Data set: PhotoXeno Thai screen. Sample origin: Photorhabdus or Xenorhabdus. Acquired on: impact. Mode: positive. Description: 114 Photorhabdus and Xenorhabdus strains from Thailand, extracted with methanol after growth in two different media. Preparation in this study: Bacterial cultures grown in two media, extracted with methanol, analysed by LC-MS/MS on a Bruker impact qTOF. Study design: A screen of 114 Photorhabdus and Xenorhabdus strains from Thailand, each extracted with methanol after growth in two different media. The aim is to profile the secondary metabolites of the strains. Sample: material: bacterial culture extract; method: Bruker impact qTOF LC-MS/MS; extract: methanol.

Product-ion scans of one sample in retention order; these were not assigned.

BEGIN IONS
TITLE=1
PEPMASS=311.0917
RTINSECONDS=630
115.0523 100
294.3158 72
219.0810 65
191.0855 61
95.0852 51
129.0994 33
143.0496 23
220.0826 23
169.0138 22
137.1319 21
189.0883 20
116.0572 19
133.1001 19
139.1112 18
151.1094 18
203.0894 17
210.1239 16
189.1607 15
295.8575 15
192.0950 14
220.1133 14
127.0743 14
230.0683 14
266.1077 14
293.9134 14
103.0511 13
249.0954 13
109.0998 12
97.1002 12
295.3192 12
102.9589 11
105.0380 11
130.0454 11
304.9729 11
124.1104 11
144.0498 11
END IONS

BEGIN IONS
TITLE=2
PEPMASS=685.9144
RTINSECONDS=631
267.1703 100
384.2491 82
285.1799 67
685.9149 49
497.3340 41
356.2562 34
375.2537 31
579.3475 28
385.2513 24
143.1165 22
196.1321 21
326.2436 21
340.2616 17
453.3423 17
494.2954 16
268.1718 14
543.8348 14
642.8810 14
214.1430 13
575.3706 11
498.3361 11
286.1815 10
186.1489 10
544.3351 10
378.2637 8
579.8443 8
579.3836 8
185.1653 8
566.4241 7
335.1271 7
376.2585 7
642.9331 7
375.7544 6
299.1909 6
568.3547 6
677.4078 6
END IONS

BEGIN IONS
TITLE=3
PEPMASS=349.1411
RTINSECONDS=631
132.1025 100
95.0848 58
129.1024 43
97.1002 40
109.1033 35
220.0890 29
114.0904 26
141.1193 26
109.0644 26
219.1727 24
165.0546 21
121.0983 20
236.1852 20
102.9861 19
192.0928 18
162.0357 17
98.0988 16
138.9806 16
145.1298 16
122.0276 16
142.9888 16
343.1073 16
201.1632 15
204.0908 15
206.0701 14
209.0841 14
233.1239 14
262.0564 14
115.0513 14
119.0840 14
139.0411 13
142.0666 13
185.1616 13
196.2049 13
321.0945 13
116.0268 13
END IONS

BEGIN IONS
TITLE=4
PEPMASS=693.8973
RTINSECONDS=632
693.9000 100
356.2790 19
378.2612 12
384.2485 10
551.5052 9
375.2544 9
326.2439 9
413.2662 8
267.1698 8
132.0997 7
552.5030 6
453.3462 5
357.2832 5
566.4264 5
356.2516 5
292.2603 4
674.9003 4
285.1807 4
439.3300 4
558.3550 4
414.2661 4
339.2582 4
521.4570 4
338.2617 4
327.2459 3
567.3352 3
412.1927 3
685.9071 3
409.2677 3
229.1009 3
672.3792 3
469.8000 3
310.2728 3
326.2689 3
551.3414 3
END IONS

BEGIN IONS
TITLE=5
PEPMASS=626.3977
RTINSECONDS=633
326.2444 100
142.0858 84
267.1699 62
340.2596 56
196.1323 53
114.0892 33
213.1606 33
384.2461 33
232.1283 32
378.2633 31
333.2517 29
235.1803 28
227.1760 27
100.1116 24
375.2600 24
480.8294 20
285.1820 18
379.2667 18
185.1670 18
354.2732 17
356.2520 17
480.3214 17
345.2139 16
214.1435 15
327.2481 15
268.1746 14
366.2457 14
624.3692 14
566.4286 13
185.1271 13
186.1498 13
199.1784 13
175.0332 12
286.1862 12
356.2733 12
187.0372 12
END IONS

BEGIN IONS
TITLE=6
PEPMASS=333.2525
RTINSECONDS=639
220.1680 100
326.2432 70
196.1340 57
119.0861 40
276.7118 38
129.1016 33
330.2746 28
131.0008 27
151.0070 27
330.2208 25
213.1608 25
114.0900 24
272.0039 24
320.6817 22
254.0564 19
327.2627 19
293.1865 18
313.1906 18
184.9884 18
280.1077 18
249.1317 17
259.1403 17
97.0626 17
220.0893 16
213.1389 16
252.0688 16
330.6750 16
279.0294 15
268.0329 15
271.0672 15
321.1348 15
222.0065 14
289.0190 14
135.0523 14
211.0363 14
240.2675 14
END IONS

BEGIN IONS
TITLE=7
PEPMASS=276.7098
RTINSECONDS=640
220.0883 100
192.0933 85
191.0846 40
180.0811 32
203.0852 20
202.0768 14
167.0724 14
204.0943 12
219.0799 12
181.0851 11
235.1104 11
205.1017 11
105.0688 9
155.0597 6
190.0778 6
105.0322 6
166.0632 6
127.0541 5
129.1016 5
106.0634 4
273.1320 4
115.0539 4
129.0701 4
178.0769 3
168.0743 3
193.0988 3
221.0934 3
247.1222 2
121.0998 2
141.0028 2
182.0945 2
142.0410 2
143.0477 2
220.1229 2
189.0719 2
275.1512 2
END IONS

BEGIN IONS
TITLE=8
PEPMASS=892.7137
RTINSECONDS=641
326.2441 100
439.3281 39
327.2472 19
213.1597 16
552.4108 15
440.3303 13
622.3923 12
196.1345 12
142.0855 6
340.2594 6
665.4985 6
312.2313 5
623.3941 5
185.1649 5
553.4128 5
666.4966 4
227.1770 4
214.1609 3
328.2485 2
425.3137 2
622.4960 2
341.2704 2
175.0313 2
584.2503 2
END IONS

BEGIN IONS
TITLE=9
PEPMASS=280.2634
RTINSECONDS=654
220.0882 100
192.0927 79
191.0850 67
203.0840 28
149.0227 21
202.0778 18
193.0968 18
205.1017 15
221.0917 15
95.0833 13
204.0908 13
115.0529 9
190.0764 8
238.2525 8
155.0580 7
235.1116 7
105.0322 6
219.0799 6
206.1036 5
189.0695 4
121.0271 4
109.1001 4
103.0531 4
142.0442 3
205.0648 3
123.1139 3
236.1152 3
128.0627 2
165.0733 2
178.0784 2
131.0490 2
END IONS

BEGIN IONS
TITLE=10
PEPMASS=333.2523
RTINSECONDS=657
326.2451 100
274.2525 74
316.2644 60
220.1662 55
129.1022 35
327.2492 29
277.2083 25
213.1617 24
277.7146 24
119.0861 22
276.7171 21
221.1735 19
142.0844 18
254.0752 17
96.0882 16
220.1925 16
240.2670 16
241.1538 16
239.2359 15
317.2594 15
185.1635 14
306.2637 14
176.0337 14
114.0906 13
331.2739 13
135.1261 13
117.0684 12
243.1833 12
151.0970 12
210.1427 12
298.7184 12
306.2068 12
136.1008 11
182.1159 11
221.9581 11
226.1550 11
END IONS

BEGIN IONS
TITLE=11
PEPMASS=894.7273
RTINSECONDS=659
326.2437 100
439.3278 43
327.2473 17
552.4126 16
196.1334 12
440.3302 10
213.1599 10
665.4955 6
553.4147 5
185.1649 4
142.0857 4
227.1750 3
666.4997 3
END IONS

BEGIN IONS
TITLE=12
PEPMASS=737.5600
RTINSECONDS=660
370.2952 100
132.1012 61
380.2770 52
352.2848 22
371.2984 19
324.2897 19
381.2801 10
306.2785 5
133.1040 5
353.2880 4
325.2928 4
200.1288 4
197.1895 3
95.0840 3
97.1004 2
203.1792 2
END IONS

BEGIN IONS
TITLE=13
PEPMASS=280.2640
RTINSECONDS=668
192.0938 100
220.0879 99
191.0861 62
203.0850 33
95.0837 22
221.0913 20
202.0771 18
205.1014 14
193.0964 14
190.0767 12
204.0914 11
115.0529 9
155.0588 8
235.1118 6
219.0816 6
206.1056 6
109.1004 6
105.0321 5
238.2533 5
165.0704 4
189.0689 4
142.0405 4
114.0446 4
236.1158 4
178.0794 4
123.1176 3
107.0864 3
166.9831 3
106.0353 3
194.0981 3
129.0689 2
119.0462 2
131.0474 2
231.0813 2
179.0850 2
145.0638 2
END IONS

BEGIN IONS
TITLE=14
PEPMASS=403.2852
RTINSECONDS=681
293.2085 100
154.0829 18
132.1010 14
170.0468 12
398.2589 11
294.2110 11
380.2468 10
95.0837 9
108.0778 7
196.0932 7
188.0583 6
388.2802 6
206.0672 5
399.2592 4
230.0705 3
212.0613 3
151.1087 3
275.1721 3
109.1005 3
111.1169 3
360.2864 3
190.0196 3
224.0812 2
171.0530 2
366.2991 2
399.3020 2
126.0204 2
292.1943 2
END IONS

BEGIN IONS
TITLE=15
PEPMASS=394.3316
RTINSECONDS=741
132.1007 100
149.0223 88
95.0818 27
391.3100 24
205.1002 22
115.9659 21
175.0356 21
198.9962 18
281.1720 18
193.1026 17
189.1331 16
372.3113 16
189.0050 16
390.3044 16
245.2245 15
105.0713 15
213.1610 14
125.0079 14
148.1217 14
217.0172 14
265.0815 14
285.2751 14
312.1667 14
109.0649 13
254.0205 13
267.1597 13
111.1252 12
162.0897 12
172.0195 12
257.0974 12
140.0244 12
178.0880 12
224.0835 12
235.1152 12
329.9875 12
368.2659 12
END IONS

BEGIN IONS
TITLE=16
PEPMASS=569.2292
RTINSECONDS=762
569.2292 100
175.0340 7
385.1713 3
565.2706 3
120.0878 3
107.9639 2
361.8430 2
254.9092 2
513.0001 2
173.0932 2
292.2562 2
415.1817 2
508.0007 2
382.8632 2
407.0398 2
347.8979 2
121.1001 2
277.0529 2
537.8528 2
219.2543 2
252.9444 2
119.0839 1
221.1275 1
276.9962 1
315.2903 1
364.7337 1
567.5570 1
397.2805 1
491.0285 1
252.8756 1
279.0939 1
461.2452 1
483.7464 1
504.0602 1
297.8599 1
358.9035 1
END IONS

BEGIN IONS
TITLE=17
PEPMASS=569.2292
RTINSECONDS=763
569.2296 100
175.0346 8
226.9524 4
177.1395 3
158.9649 3
217.0343 2
294.9662 2
565.2603 2
261.8748 2
189.0096 2
286.8844 2
174.0775 2
291.0327 2
119.0844 2
129.9856 2
207.1523 2
477.1522 2
130.1034 2
373.2186 2
123.1164 2
158.9889 2
135.0068 2
186.9251 2
222.0140 2
383.2159 2
308.1323 1
156.1022 1
183.0496 1
331.2501 1
420.9777 1
327.1160 1
377.0634 1
380.0229 1
427.1629 1
479.7813 1
484.1522 1
END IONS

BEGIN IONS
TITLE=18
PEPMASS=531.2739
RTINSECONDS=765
119.0846 100
133.0641 12
120.0882 11
263.1287 6
175.0337 2
129.0527 2
END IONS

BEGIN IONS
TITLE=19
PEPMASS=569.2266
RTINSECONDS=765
569.2307 100
371.2270 5
175.0317 4
439.9357 3
218.0788 3
222.9646 3
313.1455 3
133.0859 3
564.2599 3
325.0701 3
479.8486 3
540.8387 3
102.9585 2
534.4711 2
334.7726 2
136.9870 2
359.0287 2
511.4240 2
105.0681 2
258.8364 2
307.1194 2
318.0542 2
381.2844 2
135.0788 2
158.9604 2
293.2095 2
437.0131 2
115.0355 2
295.2193 2
407.2458 2
135.9822 2
327.0851 2
355.0574 2
387.1900 2
388.8510 2
422.8271 2
END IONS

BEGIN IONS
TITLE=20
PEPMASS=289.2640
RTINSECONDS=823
95.0587 100
289.2635 61
107.0595 51
180.0809 47
121.0748 38
181.0872 17
198.0910 15
135.0907 15
149.1070 9
108.0634 7
233.2027 7
219.1853 5
163.1249 5
182.0886 5
191.1554 5
109.0718 4
168.0780 4
177.1368 4
271.1275 4
206.1739 4
95.0831 4
133.0754 4
105.0672 4
247.2185 4
205.1708 4
195.0934 4
96.0652 4
196.0787 3
286.1602 3
97.0981 3
234.2073 3
178.1447 3
122.0765 3
230.0980 3
262.2556 3
232.8700 3
END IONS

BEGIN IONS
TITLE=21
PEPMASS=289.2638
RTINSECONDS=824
289.2628 100
95.0592 92
180.0812 43
121.0746 36
107.0593 35
135.0903 23
108.0667 16
181.0859 13
149.1061 12
191.1543 10
177.1397 9
96.0630 9
163.1224 8
219.1871 7
198.0919 5
205.1713 5
233.2030 5
136.0971 5
123.0900 4
220.1902 3
192.1561 3
150.1117 3
122.0821 3
106.0633 3
119.0835 3
107.0812 3
128.9610 2
109.0745 2
271.1234 2
184.0760 2
115.9634 2
195.0929 2
247.2182 2
105.0508 2
208.1011 2
END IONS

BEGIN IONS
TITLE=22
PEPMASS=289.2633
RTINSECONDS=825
289.2639 100
95.0591 74
180.0808 49
107.0592 43
121.0747 34
135.0915 26
149.1074 15
181.0846 10
205.1702 9
177.1389 8
219.1867 7
191.1551 6
96.0625 6
163.1247 6
233.2006 6
108.0651 5
120.0672 5
247.2168 5
164.1279 5
133.0753 4
287.1543 4
105.0695 4
271.1190 4
106.0639 3
115.9621 3
182.0928 3
109.0695 3
117.0563 3
150.1095 3
95.0842 3
97.1006 3
198.0935 3
220.1876 3
108.0784 3
122.0830 3
120.0801 2
END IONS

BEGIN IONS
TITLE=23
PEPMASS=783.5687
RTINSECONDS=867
393.2969 100
413.2657 55
394.3003 22
414.2696 13
301.1414 5
395.3033 3
415.2721 2
END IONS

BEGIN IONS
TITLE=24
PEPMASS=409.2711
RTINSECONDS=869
301.1421 100
189.0158 57
171.0059 30
175.0346 17
302.1439 8
279.0787 6
158.9649 6
226.9545 5
406.3466 4
406.2517 4
176.0389 4
252.8794 4
382.2397 4
190.0211 4
405.2415 4
165.0553 4
240.0912 4
283.1804 4
105.0707 3
196.1136 3
158.0857 3
204.0107 3
281.1832 3
189.0403 3
195.1108 3
405.2908 3
289.1105 3
324.2735 3
148.9187 2
198.1302 2
199.0067 2
335.2502 2
407.3638 2
END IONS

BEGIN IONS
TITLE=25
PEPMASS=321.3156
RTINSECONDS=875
318.2198 100
184.8901 69
321.3172 32
109.0735 24
165.9600 24
95.0603 21
235.1376 21
319.2252 20
319.1399 17
107.9685 16
243.8912 16
97.0986 15
120.9887 15
167.0513 15
318.1862 15
184.1145 15
301.1387 15
185.8882 14
199.1352 14
201.0393 14
240.1336 14
294.1856 14
185.9074 13
220.8737 13
285.1129 13
168.0747 12
262.1573 12
263.1514 12
95.0846 12
112.0826 12
211.0874 12
233.2005 12
304.1168 12
319.3120 12
193.0896 11
208.1162 11
END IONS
